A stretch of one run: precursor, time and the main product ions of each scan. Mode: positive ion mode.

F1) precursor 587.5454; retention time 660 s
587.552(1.000); 115.075(0.188); 257.152(0.172); 296.021(0.161); 466.786(0.156); 139.074(0.151); 487.985(0.151); 551.131(0.151); 279.157(0.148); 283.257(0.148)

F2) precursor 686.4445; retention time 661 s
549.486(1.000); 686.435(0.142); 311.255(0.101); 683.428(0.095); 549.574(0.094); 237.220(0.083); 164.008(0.077); 684.459(0.077); 550.486(0.074); 545.464(0.063)

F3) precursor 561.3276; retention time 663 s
561.323(1.000); 559.519(0.976); 559.383(0.386); 310.307(0.335); 282.275(0.245); 516.328(0.194); 176.077(0.176); 536.867(0.176); 559.464(0.170); 139.072(0.165)

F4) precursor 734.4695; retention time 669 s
734.469(1.000); 597.478(0.302); 413.197(0.268); 164.008(0.262); 120.965(0.247); 575.500(0.224); 695.469(0.213); 480.245(0.175); 167.979(0.141); 299.195(0.139)

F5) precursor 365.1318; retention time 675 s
90.978(1.000); 109.063(0.961); 183.179(0.805); 125.096(0.792); 174.047(0.792); 104.127(0.753); 162.994(0.740); 305.163(0.727); 321.136(0.727); 158.963(0.636)

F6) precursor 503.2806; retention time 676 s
503.278(1.000); 457.279(0.274); 140.959(0.206); 399.237(0.198); 500.764(0.162); 501.421(0.162); 501.326(0.149); 221.135(0.140); 256.227(0.140); 394.837(0.140)

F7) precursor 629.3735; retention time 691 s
629.374(1.000); 305.068(0.145); 183.080(0.131); 176.035(0.125); 363.212(0.125); 227.955(0.122); 496.251(0.120); 509.132(0.120); 626.096(0.120); 587.412(0.116)

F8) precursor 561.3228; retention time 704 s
561.325(1.000); 559.380(0.426); 458.278(0.397); 559.512(0.322); 515.318(0.308); 282.277(0.236); 233.137(0.173); 205.099(0.161); 465.966(0.161); 242.930(0.159)

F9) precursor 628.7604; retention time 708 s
586.437(1.000); 530.372(0.557); 587.444(0.536); 628.762(0.388); 531.381(0.178); 626.563(0.143); 165.103(0.092); 215.145(0.089); 132.103(0.087); 291.874(0.084)

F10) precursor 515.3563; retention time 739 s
515.351(1.000); 513.372(0.246); 256.260(0.235); 176.070(0.233); 243.952(0.213); 283.267(0.204); 513.581(0.204); 226.983(0.202); 372.158(0.190); 162.044(0.188)

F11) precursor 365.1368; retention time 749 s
346.375(1.000); 184.892(0.784); 184.971(0.726); 363.258(0.726); 349.326(0.667); 352.402(0.647); 362.986(0.627); 183.188(0.608); 365.136(0.588); 287.183(0.569)

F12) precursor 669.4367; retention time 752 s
669.435(1.000); 132.100(0.250); 311.291(0.144); 226.954(0.136); 176.064(0.131); 177.112(0.127); 349.106(0.125); 158.964(0.121); 203.128(0.121); 284.952(0.121)

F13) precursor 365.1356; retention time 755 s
158.964(1.000); 90.980(0.704); 363.160(0.542); 93.069(0.398); 130.158(0.398); 162.047(0.381); 324.328(0.381); 363.326(0.373); 274.227(0.331); 184.973(0.322)

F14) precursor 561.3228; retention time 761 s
561.326(1.000); 559.381(0.766); 559.511(0.521); 515.360(0.234); 516.310(0.155); 457.273(0.147); 291.126(0.144); 398.842(0.144); 142.937(0.131); 515.311(0.131)

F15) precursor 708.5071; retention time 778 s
551.328(1.000); 663.454(0.848); 607.389(0.785); 664.455(0.462); 552.325(0.445); 608.395(0.384); 164.009(0.361); 610.404(0.300); 571.468(0.239); 495.263(0.216)

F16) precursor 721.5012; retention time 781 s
685.430(1.000); 607.385(0.199); 663.444(0.113); 551.324(0.110); 686.437(0.085); 608.391(0.083); 552.334(0.056); 664.450(0.050); 495.260(0.048); 578.512(0.047)

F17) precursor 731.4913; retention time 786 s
686.439(1.000); 687.441(0.870); 688.445(0.211); 685.438(0.071); 689.440(0.028); 686.557(0.024); 607.389(0.024); 727.989(0.023); 725.968(0.019); 452.686(0.018)

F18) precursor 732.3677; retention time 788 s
687.318(1.000); 688.322(0.674); 686.320(0.236); 689.324(0.190); 607.283(0.175); 185.957(0.151); 663.330(0.145); 167.946(0.121); 551.222(0.091); 729.344(0.073)

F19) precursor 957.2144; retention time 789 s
226.908(1.000); 685.317(0.443); 294.885(0.303); 158.938(0.229); 686.308(0.198); 226.993(0.180); 460.919(0.160); 296.243(0.125); 760.329(0.125); 298.099(0.120)

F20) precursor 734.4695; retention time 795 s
734.471(1.000); 167.981(0.219); 589.508(0.193); 597.483(0.187); 185.992(0.160); 280.247(0.151); 413.214(0.151); 52.985(0.141); 301.225(0.137); 142.180(0.135)

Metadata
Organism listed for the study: Homo sapiens
MS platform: maXis
Preparation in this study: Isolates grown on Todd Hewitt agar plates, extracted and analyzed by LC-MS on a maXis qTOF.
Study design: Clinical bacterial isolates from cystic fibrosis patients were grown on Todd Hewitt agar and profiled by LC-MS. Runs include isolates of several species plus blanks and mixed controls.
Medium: Todd Hewitt agar
Material: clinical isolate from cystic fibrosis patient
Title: CF Strains Todd Hewitt Agar
